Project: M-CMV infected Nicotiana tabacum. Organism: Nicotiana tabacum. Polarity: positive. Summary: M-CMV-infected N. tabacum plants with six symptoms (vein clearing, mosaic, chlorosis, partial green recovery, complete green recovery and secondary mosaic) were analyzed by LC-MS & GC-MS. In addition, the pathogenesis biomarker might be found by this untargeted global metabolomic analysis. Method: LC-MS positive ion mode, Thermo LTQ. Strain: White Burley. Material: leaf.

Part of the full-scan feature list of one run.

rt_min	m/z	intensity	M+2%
3.12	266.0	3.8e4	-
3.12	487.1	3.3e4	-
3.12	502.8	2.5e4	-
3.12	148.1	2.2e4	-
3.12	547.3	2.2e4	-
3.12	528.4	2.2e4	-
3.12	158.1	2.1e4	-
3.13	235.0	7.2e4	-
3.13	534.5	6.4e4	-
3.13	218.1	5.0e4	-
3.13	86.3	2.0e4	-
3.13	348.2	1.9e4	-
3.13	541.3	1.7e4	-
3.13	418.2	6.0e4	-
3.13	346.3	4.0e4	-
3.13	347.5	3.3e4	-
3.13	549.5	1.4e4	-
3.14	740.2	4.5e4	16
3.14	303.5	2.4e4	-
3.14	568.0	2.2e4	-
3.15	695.3	3.5e4	-
3.15	519.2	3.5e4	-
3.15	489.4	3.1e4	-
3.15	483.5	2.9e4	-
3.15	847.8	2.2e4	-
3.15	738.2	1.8e4	-
3.15	579.0	1.5e4	-
3.16	395.3	4.1e4	-
3.16	555.0	2.8e4	-
3.16	462.0	2.0e4	-
3.16	389.5	1.9e4	-
3.16	309.0	1.8e4	-
3.16	445.5	1.5e4	-
3.16	457.3	1.5e4	-
3.16	476.4	6.7e4	-
3.16	552.9	5.8e4	-
3.16	340.3	2.8e4	-
3.16	361.3	2.2e4	-
3.16	855.7	1.9e4	-
3.16	636.1	1.8e4	-
3.16	624.4	1.6e4	-
3.16	866.1	1.6e4	-
3.16	621.2	1.6e4	-
3.16	345.4	1.4e4	-
3.16	504.3	1.4e4	-
3.17	437.4	6.1e4	-
3.17	376.2	1.8e4	-
3.17	475.8	1.7e4	-
3.18	400.3	4.0e4	-
3.18	431.4	2.6e4	-
3.18	503.2	2.6e4	-
3.18	402.1	2.2e4	-
3.18	324.2	2.0e4	-
3.18	450.3	1.5e4	-
3.19	400.1	6.8e4	-
3.19	401.2	4.7e4	-
3.19	355.1	3.7e4	-
3.19	215.1	3.2e4	-
3.19	260.3	3.0e4	-
3.19	518.0	3.0e4	-
3.19	672.1	2.3e4	-
3.19	569.2	2.2e4	-
3.19	495.5	2.2e4	-
3.19	487.6	2.0e4	-
3.19	452.4	2.0e4	-
3.19	224.1	1.7e4	-
3.19	253.0	1.6e4	-
3.19	385.1	1.4e4	-
3.19	374.1	5.1e4	-
3.19	554.2	5.1e4	-
3.20	442.2	3.7e4	-
3.20	447.3	2.0e4	-
3.20	318.2	1.9e4	-
3.20	463.1	1.5e4	-
3.20	289.2	1.4e4	-
3.21	710.5	5.0e4	12
3.21	299.2	2.8e4	-
3.21	438.4	2.1e4	-
3.22	489.9	6.4e4	-
3.22	454.3	4.5e4	-
3.22	686.7	4.4e4	-
3.22	477.2	3.8e4	-
3.22	538.2	3.0e4	-
3.22	757.2	2.5e4	-
3.22	473.2	2.3e4	-
3.22	510.7	2.3e4	-
3.22	720.9	2.2e4	-
3.22	156.1	2.2e4	-
3.22	348.2	2.1e4	-
3.22	887.9	1.8e4	-
3.22	889.5	1.7e4	-
3.23	171.1	3.7e4	-
3.23	298.1	3.4e4	-
3.23	276.1	1.9e4	-
3.23	999.7	1.8e4	-
3.23	484.1	4.1e4	-
3.23	540.2	3.1e4	-
3.23	379.0	2.5e4	-
3.23	872.0	2.3e4	-
3.23	873.3	2.0e4	-
3.23	439.4	2.0e4	-
3.23	359.2	1.7e4	-
3.23	856.4	1.5e4	-
3.24	90.1	3.8e4	-
3.24	508.6	2.4e4	-
3.24	516.8	2.4e4	-
3.24	740.2	2.2e4	-
3.24	346.3	2.1e4	-
3.24	303.5	2.1e4	-
3.24	872.6	2.0e4	-
3.24	397.3	1.8e4	-
3.24	496.3	1.7e4	-
3.24	509.7	1.7e4	-
3.25	210.1	6.1e4	-
3.25	487.0	4.2e4	-
3.25	214.1	3.0e4	-
3.25	347.4	2.8e4	-
3.25	423.3	2.4e4	-
3.25	206.1	2.3e4	-
3.25	422.2	2.0e4	-
3.25	100.0	1.7e4	-
3.25	144.1	1.5e4	-
3.26	807.5	7.3e4	28
3.26	489.3	4.7e4	-
3.26	434.3	4.5e4	-
3.26	468.1	4.0e4	-
3.26	386.1	2.8e4	-
3.26	293.1	1.9e4	-
3.26	512.3	1.6e4	-
3.26	654.3	1.5e4	-
3.26	497.4	7.0e4	-
3.26	189.1	6.3e4	-
3.26	685.6	6.2e4	24
3.26	231.1	3.8e4	-
3.26	148.1	2.3e4	-
3.26	736.4	2.0e4	-
3.26	515.4	1.8e4	-
3.26	509.1	1.6e4	-
3.26	574.6	1.6e4	-
3.26	337.2	1.5e4	-
3.27	269.0	6.4e4	-
3.27	252.2	3.7e4	-
3.27	500.4	2.6e4	-
3.27	569.1	1.9e4	-
3.27	274.3	1.7e4	-
3.27	221.1	1.4e4	-
3.27	520.4	6.2e4	16
3.27	296.1	3.9e4	-
3.27	295.3	3.8e4	-
3.27	92.1	3.0e4	-
3.27	228.1	2.6e4	-
3.27	190.1	2.0e4	-
3.28	516.2	3.4e4	-
3.28	226.2	3.0e4	-
3.28	323.9	1.9e4	-
3.28	525.4	1.6e4	-
3.28	440.5	1.5e4	-
3.29	240.1	5.9e4	-
3.29	409.4	3.7e4	-
3.29	387.1	2.1e4	-
3.29	541.3	1.8e4	-
3.29	273.3	1.6e4	-
3.29	257.1	1.6e4	-
3.29	268.1	5.9e4	-
3.29	458.4	3.1e4	-
3.30	503.2	3.1e4	-
3.31	462.4	2.6e4	-
3.31	463.4	2.5e4	-
3.31	510.1	2.4e4	-
3.31	224.1	2.0e4	-
3.31	441.8	1.9e4	-
3.31	567.7	1.7e4	-
3.31	823.4	1.7e4	-
3.31	340.4	1.5e4	-
3.32	225.1	7.9e4	-
3.32	379.3	5.7e4	17
3.32	247.2	2.3e4	-
3.32	395.4	1.8e4	-
3.32	518.3	7.3e4	-
3.32	406.2	6.1e4	-
3.32	677.0	5.1e4	19
3.32	523.4	3.5e4	-
3.32	640.5	3.4e4	-
3.32	699.1	2.4e4	-
3.32	702.3	1.6e4	-
3.32	450.3	1.5e4	-
3.32	420.0	1.4e4	-
3.33	339.0	7.6e4	-
3.33	694.3	3.1e4	-
3.33	657.5	2.9e4	-
3.33	365.3	1.9e4	-
3.33	639.9	1.7e4	-
3.34	662.5	2.5e4	-
3.34	685.3	1.8e4	-
3.34	656.9	1.6e4	-
3.35	686.4	4.4e4	-
3.35	757.2	2.4e4	-
3.35	787.0	1.7e4	-
3.35	486.7	1.6e4	-
3.35	441.2	1.4e4	-
3.35	710.4	4.0e4	-
3.35	307.3	3.9e4	-
3.35	720.8	3.8e4	-
3.35	715.5	3.6e4	-
3.35	739.6	2.7e4	-
3.35	714.5	2.5e4	-
3.35	223.1	2.3e4	-
3.35	723.1	2.2e4	-
3.35	768.3	2.0e4	-
3.35	760.3	2.0e4	-
3.35	731.0	1.9e4	-
3.35	506.4	1.8e4	-
3.35	316.2	1.6e4	-
3.35	294.2	1.6e4	-
3.35	723.8	1.6e4	-
3.35	717.3	1.6e4	-
3.36	721.8	3.8e4	-
3.36	451.2	1.6e4	-
3.37	179.3	2.4e4	-
3.37	387.1	3.8e4	-
3.37	520.2	1.9e4	-
3.37	451.9	1.9e4	-
3.37	853.8	1.7e4	-
3.38	268.1	7.7e4	-
3.38	116.0	5.2e4	-
3.38	564.5	3.8e4	-
3.38	855.4	1.8e4	-
3.38	257.2	1.6e4	-
3.39	663.2	7.5e4	-
3.39	295.6	4.3e4	-
3.39	406.2	4.3e4	-
3.39	229.2	3.5e4	-
3.39	405.4	3.2e4	-
3.39	413.3	2.5e4	-
3.39	418.2	1.8e4	-
3.39	230.1	1.6e4	-
3.39	455.5	1.6e4	-
3.39	406.0	7.4e4	20
3.39	105.3	6.9e4	-
3.39	412.5	4.8e4	-
3.39	427.5	3.4e4	-
3.39	685.6	3.0e4	-
3.39	252.2	2.9e4	-
3.39	251.2	2.5e4	-
3.39	556.3	2.4e4	-
3.39	734.2	1.9e4	-
3.39	790.3	1.9e4	-
3.39	80.2	1.8e4	-
3.39	732.2	1.8e4	-
3.39	536.2	1.8e4	-
3.39	175.1	1.7e4	-
3.39	557.3	1.7e4	-
3.39	442.3	1.6e4	-
3.39	733.1	1.5e4	-
3.39	749.8	1.5e4	-
3.39	420.3	1.4e4	-
3.40	435.3	4.4e4	-
3.40	429.4	3.9e4	-
3.40	444.0	2.5e4	-
3.40	544.3	2.1e4	-
3.40	410.4	2.0e4	-
3.40	446.5	1.8e4	-
3.40	461.8	1.7e4	-
3.40	492.3	1.6e4	-
3.41	869.7	5.2e4	16
3.41	538.2	3.2e4	-
3.41	510.3	2.2e4	-
3.41	551.2	1.9e4	-
3.41	246.1	1.8e4	-
3.41	449.4	1.7e4	-
3.41	329.3	1.6e4	-
3.41	543.4	1.6e4	-
3.42	434.2	4.1e4	-
3.42	552.1	3.6e4	-
3.42	327.2	3.4e4	-
3.42	535.0	2.6e4	-
3.42	426.6	2.0e4	-
3.42	324.1	1.9e4	-
3.42	439.5	1.8e4	-
3.42	740.4	2.7e4	-
3.42	270.2	2.6e4	-
3.42	384.2	2.5e4	-
3.42	443.5	2.3e4	-
3.42	687.2	2.3e4	-
3.42	872.9	2.0e4	-
3.42	573.5	1.9e4	-
3.42	565.9	1.5e4	-
3.42	468.1	1.5e4	-
3.43	298.1	5.9e4	-
3.43	295.2	2.1e4	-
3.44	303.5	5.4e4	-
3.44	873.5	2.7e4	-
3.44	442.8	1.7e4	-
3.45	173.1	3.9e4	-
3.45	325.3	1.7e4	-
3.45	517.3	1.6e4	-
3.45	593.2	1.4e4	-
3.45	903.0	3.7e4	-
3.45	886.2	2.5e4	-
3.45	908.5	1.6e4	-
3.46	533.3	3.1e4	-
3.46	284.2	1.5e4	-
3.47	313.2	2.8e4	-
3.47	321.1	2.2e4	-
3.47	533.1	6.6e4	-
3.47	532.5	2.6e4	-
3.47	422.1	2.4e4	-
3.47	146.1	2.4e4	-
3.47	427.4	2.3e4	-
3.47	555.4	2.3e4	-
3.47	608.6	1.8e4	-
3.47	466.1	1.5e4	-
3.48	378.1	4.1e4	-
3.48	379.2	3.6e4	-
3.48	309.3	2.1e4	-
3.48	361.3	2.1e4	-
3.48	176.1	1.8e4	-
3.49	383.4	3.4e4	-
3.49	377.2	2.2e4	-
3.49	487.4	2.2e4	-
3.49	407.3	2.1e4	-
3.49	232.1	2.0e4	-
3.49	512.0	2.0e4	-
3.49	664.3	1.8e4	-
3.49	382.3	1.6e4	-
3.49	359.5	1.4e4	-
3.50	537.2	6.2e4	-
3.50	347.3	5.2e4	-
3.50	482.2	2.9e4	-
3.50	559.4	2.9e4	-
3.50	272.2	2.1e4	-
3.50	512.5	2.0e4	-
3.50	342.2	1.6e4	-
3.50	664.0	1.4e4	-
3.50	553.8	5.4e4	-
3.50	538.1	4.9e4	-
3.50	671.3	1.9e4	-
3.51	292.3	2.4e4	-
3.51	179.0	1.9e4	-
3.52	326.2	4.4e4	-
3.52	331.3	2.8e4	-
3.53	790.2	2.1e4	-
3.53	350.0	3.0e4	-
3.53	631.3	2.7e4	-
3.53	569.4	2.7e4	-
3.53	453.3	1.5e4	-
3.54	839.1	5.4e4	18
3.54	355.3	2.9e4	-
3.54	779.2	2.4e4	-
3.54	777.1	2.4e4	-
3.54	570.5	2.4e4	-
3.54	119.0	2.2e4	-
3.54	395.3	1.8e4	-
3.54	394.3	1.8e4	-
3.54	853.7	1.5e4	-
3.54	693.4	1.4e4	-
3.55	666.8	3.9e4	-
3.55	533.2	2.9e4	-
3.55	665.8	2.3e4	-
3.55	535.8	1.6e4	-
3.55	443.4	1.6e4	-
3.55	444.4	1.6e4	-
3.55	453.6	1.5e4	-
3.55	664.8	1.5e4	-
3.55	387.4	1.5e4	-
3.55	778.4	1.5e4	-
3.56	821.3	4.4e4	-
3.56	473.4	3.9e4	-
3.56	335.4	3.7e4	-
3.56	86.3	2.5e4	-
3.56	437.3	2.0e4	-
3.56	652.6	2.0e4	-
3.56	285.3	1.9e4	-
3.56	511.5	1.9e4	-
3.56	504.2	1.8e4	-
3.56	674.8	1.5e4	-
3.56	518.1	8.2e4	-
3.56	523.5	3.7e4	-
3.56	344.4	3.6e4	-
3.56	529.4	1.5e4	-
3.56	346.1	1.5e4	-
3.56	433.3	1.4e4	-
3.57	315.3	7.2e4	-
3.57	178.1	4.1e4	-
3.57	320.3	2.6e4	-
3.57	216.2	2.4e4	-
3.57	296.8	1.4e4	-
3.58	347.3	2.6e4	-
3.58	494.2	1.7e4	-
3.58	495.2	2.8e4	-
3.58	449.0	2.6e4	-
3.58	518.3	2.6e4	-
3.58	450.1	1.9e4	-
3.58	600.2	1.8e4	-
3.59	406.1	4.6e4	-
3.59	445.4	4.6e4	-
3.59	418.2	3.8e4	-
3.59	580.3	3.1e4	-
3.59	475.5	2.6e4	-
3.59	599.2	2.3e4	-
